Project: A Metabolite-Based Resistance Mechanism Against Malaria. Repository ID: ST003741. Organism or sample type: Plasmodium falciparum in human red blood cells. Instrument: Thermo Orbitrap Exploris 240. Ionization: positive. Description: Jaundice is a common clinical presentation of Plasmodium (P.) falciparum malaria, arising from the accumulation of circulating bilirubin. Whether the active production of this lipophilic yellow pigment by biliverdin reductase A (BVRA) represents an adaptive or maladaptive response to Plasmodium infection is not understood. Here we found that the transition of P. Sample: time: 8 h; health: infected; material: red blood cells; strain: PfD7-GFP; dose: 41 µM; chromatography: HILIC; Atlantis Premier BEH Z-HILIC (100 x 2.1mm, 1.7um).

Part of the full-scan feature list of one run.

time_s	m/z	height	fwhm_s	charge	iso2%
897	837.161	1.2e5	11	-	-
897	887.584	1.1e5	6	-	-
897	892.467	1.0e5	17	-	-
897	758.599	9.7e4	6	-	-
898	721.573	1.8e5	30	-	-
898	758.150	1.6e5	7	2	-
898	754.899	9.7e4	7	-	-
899	794.577	2.2e5	9	-	-
899	842.833	2.0e5	5	-	-
899	721.048	1.9e5	7	-	-
899	797.789	1.7e5	26	-	-
899	799.891	1.5e5	23	-	-
899	794.366	1.5e5	7	-	-
899	796.577	1.5e5	6	-	-
899	802.207	1.4e5	9	-	-
899	844.774	1.3e5	8	-	-
899	839.220	1.0e5	5	-	-
899	886.528	9.8e4	10	-	-
899	849.219	8.6e4	7	-	-
899	755.199	7.4e4	6	-	-
899	796.052	3.0e5	6	-	-
899	796.526	1.7e5	6	-	-
899	838.552	1.6e5	33	-	-
899	779.517	1.6e5	31	-	-
899	813.267	1.1e5	18	-	-
899	848.939	8.6e4	9	-	-
900	800.154	3.2e5	12	-	-
900	805.740	1.7e5	17	-	-
900	858.392	1.7e5	10	-	-
900	395.122	1.5e5	6	-	-
900	890.175	1.4e5	16	-	-
900	842.943	1.2e5	7	-	-
900	885.576	1.2e5	24	-	-
900	794.260	1.1e5	7	-	-
900	889.172	9.2e4	6	-	-
901	893.586	1.8e5	6	-	-
901	779.426	1.6e5	27	-	-
901	349.054	7.3e4	6	-	-
902	721.334	4.3e5	12	-	-
902	838.164	2.2e5	4	-	-
902	758.551	1.8e5	13	-	-
902	846.663	1.8e5	6	-	-
902	836.385	1.7e5	13	-	-
902	839.277	1.5e5	24	-	-
902	844.831	1.1e5	6	-	-
902	805.369	8.2e4	10	-	-
903	843.943	2.3e5	4	-	-
903	805.423	2.1e5	9	-	-
903	838.385	1.5e5	12	-	-
903	798.474	1.4e5	28	-	-
903	847.107	1.4e5	16	-	-
903	799.735	1.3e5	21	-	-
903	794.314	1.1e5	7	-	-
903	688.592	1.1e5	10	-	-
903	793.788	1.0e5	7	-	-
903	887.821	7.3e4	9	-	-
904	799.788	1.9e5	7	-	-
904	757.850	1.3e5	8	-	-
904	798.684	1.2e5	14	-	-
904	836.329	1.0e5	8	-	-
904	849.275	7.6e4	6	-	-
905	850.167	2.2e5	9	-	-
905	889.527	1.7e5	15	-	-
905	894.229	1.6e5	10	-	-
905	798.841	1.6e5	12	-	-
905	892.585	1.1e5	11	-	-
905	688.501	1.1e5	6	-	-
906	893.410	2.8e5	6	-	-
906	839.385	1.7e5	18	2	-
906	895.581	1.2e5	12	-	-
906	886.822	1.1e5	7	-	-
906	858.114	1.1e5	7	-	-
906	802.260	1.1e5	10	-	-
906	795.472	9.9e4	6	-	-
906	899.233	7.4e4	7	-	-
907	839.555	2.6e5	7	-	-
907	844.163	2.3e5	7	1	-
907	896.819	2.2e5	4	-	-
907	797.737	2.0e5	16	-	-
907	759.650	1.8e5	18	-	-
907	251.185	7.1e4	7	-	-
908	759.702	2.3e5	7	-	-
908	797.895	2.3e5	12	-	-
908	723.335	1.7e5	17	-	-
908	846.052	1.7e5	24	1	-
908	844.053	1.7e5	24	-	-
908	688.547	1.6e5	12	-	-
908	887.114	1.6e5	13	-	-
908	892.411	1.4e5	9	-	-
908	795.946	1.4e5	12	-	-
908	836.273	1.4e5	5	-	-
908	795.050	1.1e5	7	-	-
908	347.228	1.0e5	9	-	-
909	843.442	3.8e5	4	-	-
909	721.144	3.3e5	17	-	-
909	757.651	3.1e5	4	-	-
909	846.605	2.7e5	6	-	-
909	840.165	2.5e5	12	-	-
909	892.174	2.5e5	6	-	-
909	838.220	2.4e5	6	-	-
